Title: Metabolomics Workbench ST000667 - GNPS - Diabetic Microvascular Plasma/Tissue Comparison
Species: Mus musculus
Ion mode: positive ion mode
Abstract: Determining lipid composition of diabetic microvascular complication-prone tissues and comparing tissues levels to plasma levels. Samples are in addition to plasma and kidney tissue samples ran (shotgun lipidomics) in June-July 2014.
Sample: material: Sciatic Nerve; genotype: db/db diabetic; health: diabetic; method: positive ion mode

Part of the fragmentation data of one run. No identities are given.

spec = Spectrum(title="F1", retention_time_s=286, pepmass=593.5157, peakList=[(116.967, 128), (123.117, 118), (195.036, 999), (196.170, 108), (399.244, 189), (460.376, 355), (533.322, 136), (533.466, 683), (533.501, 696), (575.519, 496)])

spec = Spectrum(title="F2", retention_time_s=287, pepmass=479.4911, peakList=[(59.063, 201), (123.117, 38), (242.159, 50), (282.051, 38), (298.221, 68), (350.223, 42), (376.345, 33), (427.389, 35), (477.792, 49), (479.494, 999)])

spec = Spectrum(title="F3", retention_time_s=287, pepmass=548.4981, peakList=[(210.186, 196), (228.198, 176), (376.403, 119), (394.412, 19), (451.349, 30), (530.486, 47), (530.508, 33), (531.383, 36), (531.435, 65), (548.497, 999)])

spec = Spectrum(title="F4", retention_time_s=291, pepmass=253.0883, peakList=[(59.063, 385), (116.968, 692), (134.979, 78), (195.036, 999), (253.088, 127)])

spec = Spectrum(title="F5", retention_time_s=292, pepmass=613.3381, peakList=[(116.968, 59), (152.983, 54), (195.036, 999), (517.469, 49), (613.333, 125)])

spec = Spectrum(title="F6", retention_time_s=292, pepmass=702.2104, peakList=[(223.064, 147), (281.051, 145), (297.083, 98), (341.021, 277), (355.071, 687), (371.101, 620), (429.088, 474), (445.118, 381), (667.172, 146), (702.211, 999)])

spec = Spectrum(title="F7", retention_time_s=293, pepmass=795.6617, peakList=[(175.131, 41), (291.211, 66), (349.257, 68), (444.382, 87), (483.351, 468), (517.469, 999), (601.529, 233), (722.556, 70), (778.641, 310)])

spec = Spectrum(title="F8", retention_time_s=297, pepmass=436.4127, peakList=[(57.072, 49), (71.087, 106), (85.101, 74), (127.150, 122), (149.024, 521), (275.164, 195), (419.240, 51), (419.315, 999), (436.412, 148)])

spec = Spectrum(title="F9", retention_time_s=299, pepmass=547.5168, peakList=[(195.038, 95), (210.187, 304), (227.209, 123), (253.084, 31), (427.002, 145), (474.388, 47), (474.426, 33), (487.026, 34), (530.487, 80), (547.513, 999)])

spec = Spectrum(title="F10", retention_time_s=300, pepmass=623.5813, peakList=[(59.063, 174), (195.034, 59), (286.249, 159), (371.055, 123), (371.069, 37), (503.283, 65), (547.514, 54), (547.537, 27), (623.582, 999)])

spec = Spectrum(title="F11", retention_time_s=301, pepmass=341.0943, peakList=[(59.065, 12), (168.061, 20), (182.074, 105), (201.038, 22), (220.944, 138), (221.020, 69), (228.084, 94), (229.049, 47), (341.094, 999)])

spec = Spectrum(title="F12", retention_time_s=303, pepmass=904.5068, peakList=[(207.999, 40), (516.454, 14), (604.536, 15), (697.501, 15), (697.524, 42), (719.501, 135), (817.461, 73), (842.456, 18), (887.373, 136), (904.512, 999)])

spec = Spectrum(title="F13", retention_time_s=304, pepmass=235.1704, peakList=[(57.076, 22), (114.958, 8), (116.988, 25), (156.074, 38), (156.997, 29), (179.105, 190), (217.018, 149), (218.113, 67), (235.168, 999)])

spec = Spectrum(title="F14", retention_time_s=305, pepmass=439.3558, peakList=[(59.065, 139), (195.041, 344), (214.954, 48), (239.152, 102), (268.954, 108), (274.965, 218), (439.358, 999)])

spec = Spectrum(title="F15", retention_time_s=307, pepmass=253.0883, peakList=[(59.063, 436), (116.968, 730), (134.979, 52), (195.036, 999), (253.090, 120)])

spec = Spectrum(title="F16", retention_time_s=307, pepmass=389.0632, peakList=[(116.968, 306), (134.977, 47), (195.036, 999), (371.055, 184), (389.061, 82)])

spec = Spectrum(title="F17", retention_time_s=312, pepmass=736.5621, peakList=[(184.073, 229), (678.505, 999), (736.555, 209)])

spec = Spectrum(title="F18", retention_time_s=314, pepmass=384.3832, peakList=[(57.074, 15), (59.063, 9), (62.062, 79), (81.074, 9), (296.294, 32), (349.354, 10), (366.366, 29), (366.384, 19), (367.356, 155), (384.385, 999)])

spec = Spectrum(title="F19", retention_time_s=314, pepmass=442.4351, peakList=[(59.063, 841), (165.092, 50), (217.929, 140), (382.021, 50), (384.311, 63), (407.414, 39), (425.308, 199), (442.439, 999)])

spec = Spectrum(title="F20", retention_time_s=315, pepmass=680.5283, peakList=[(125.002, 51), (184.073, 999), (185.077, 473), (186.079, 134), (517.461, 78), (517.485, 52), (518.478, 329), (607.388, 70), (663.447, 85)])

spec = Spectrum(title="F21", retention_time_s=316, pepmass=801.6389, peakList=[(184.072, 247), (444.217, 174), (503.296, 365), (519.474, 181), (519.507, 132), (520.496, 166), (521.295, 138), (739.509, 999), (757.509, 156), (801.649, 990)])

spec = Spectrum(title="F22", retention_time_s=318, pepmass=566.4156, peakList=[(195.037, 117), (196.037, 37), (330.018, 41), (371.057, 217), (372.057, 316), (425.394, 556), (505.358, 51), (548.393, 109), (548.425, 53), (566.419, 999)])

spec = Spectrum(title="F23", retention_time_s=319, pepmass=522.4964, peakList=[(81.074, 9), (123.116, 30), (124.120, 28), (448.401, 75), (449.411, 148), (520.820, 46), (522.496, 999)])

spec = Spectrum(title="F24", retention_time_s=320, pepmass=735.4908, peakList=[(184.072, 124), (217.016, 222), (519.487, 117), (541.454, 133), (549.482, 165), (550.488, 999), (617.177, 208)])

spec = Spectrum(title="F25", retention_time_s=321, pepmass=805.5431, peakList=[(184.072, 145), (664.461, 322), (690.657, 83), (718.445, 73), (723.529, 349), (723.551, 110), (725.500, 284), (725.537, 114), (743.502, 164), (805.543, 999)])

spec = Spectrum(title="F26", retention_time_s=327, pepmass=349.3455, peakList=[(55.058, 51), (113.062, 73), (123.114, 51), (149.132, 28), (161.851, 175), (265.981, 149), (291.030, 156), (307.982, 120), (325.992, 41), (349.347, 999)])

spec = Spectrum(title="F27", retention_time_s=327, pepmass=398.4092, peakList=[(59.063, 999), (340.357, 189), (340.386, 45), (345.291, 46), (398.410, 472)])

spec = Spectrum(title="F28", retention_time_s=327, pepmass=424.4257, peakList=[(59.063, 999), (239.146, 55), (424.428, 400)])

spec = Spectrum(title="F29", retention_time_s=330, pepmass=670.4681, peakList=[(119.086, 196), (413.321, 92), (460.416, 51), (515.364, 81), (533.382, 212), (653.433, 999), (670.463, 587)])

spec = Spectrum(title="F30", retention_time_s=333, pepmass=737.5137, peakList=[(470.403, 53), (543.488, 999), (596.472, 122)])
